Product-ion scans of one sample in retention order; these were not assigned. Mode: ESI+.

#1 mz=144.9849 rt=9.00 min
121.966 100
123.964 2
131.963 10
144.982 26

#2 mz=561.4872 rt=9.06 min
93.072 13
158.965 11
184.888 16
226.947 17
235.969 8
282.276 54
283.284 10
299.308 13
310.307 50
311.312 12
327.331 18
348.369 10
422.822 11
490.778 8
559.378 30
559.440 10
559.517 37
561.491 100

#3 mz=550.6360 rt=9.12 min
80.950 3
148.936 2
158.966 2
182.107 2
184.888 4
190.906 5
216.918 4
262.254 5
263.259 3
298.347 15
402.744 3
414.797 3
480.263 2
483.431 3
516.482 3
534.489 6
535.515 3
550.629 100

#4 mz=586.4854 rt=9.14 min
80.948 25
90.979 31
190.855 29
218.902 20
226.947 42
235.136 21
243.945 23
280.023 22
284.299 20
307.045 22
352.801 29
376.984 26
394.831 38
415.099 25
420.882 22
515.803 26
583.370 40
586.487 100

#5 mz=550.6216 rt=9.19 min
83.087 22
135.114 25
184.896 27
185.886 18
217.084 25
218.923 38
256.062 29
264.097 24
296.338 29
297.336 18
298.348 100
344.189 21
415.284 18
458.347 18
459.354 18
481.237 21
527.667 18
548.393 24

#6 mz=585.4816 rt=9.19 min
126.056 8
188.913 7
190.900 8
214.186 9
226.880 8
226.953 9
311.297 9
313.305 8
371.837 9
538.193 10
565.548 9
567.009 8
582.232 10
582.379 12
582.817 10
582.864 25
583.380 11
585.488 100

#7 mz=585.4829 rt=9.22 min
80.947 16
135.118 9
154.033 11
156.985 9
216.922 28
249.048 9
267.174 12
283.267 9
284.813 12
459.202 8
522.102 10
553.284 10
582.376 19
582.871 20
583.303 10
583.375 10
583.421 10
585.484 100

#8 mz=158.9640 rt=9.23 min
90.976 100
133.975 5
135.968 13

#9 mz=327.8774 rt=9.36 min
90.976 92
108.986 9
124.082 6
158.965 100
161.017 6
190.900 7
199.990 6
203.050 8
233.898 5
254.910 5
261.895 14
263.888 5
264.236 8
269.911 6
286.908 6
300.890 6
311.011 8
326.365 6

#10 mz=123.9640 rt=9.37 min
83.061 80
84.065 39
107.045 24
107.063 55
108.064 25
115.962 23
123.964 100

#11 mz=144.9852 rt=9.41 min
121.967 100
122.970 3
123.964 7
131.961 12
144.982 26

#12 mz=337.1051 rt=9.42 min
90.976 3
233.085 3
241.195 5
252.870 4
253.833 3
269.016 4
279.126 5
279.168 3
279.238 3
335.230 4
337.104 100

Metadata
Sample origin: Homo sapiens
Instrument: impact
Sample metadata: material: feces; clinical group: healthy; extract: ethanol-water (9:1); time: day 12; method: C18 reverse phase, ESI positive, Maxis Impact HD
Dataset: Malawi Legume Study
MassIVE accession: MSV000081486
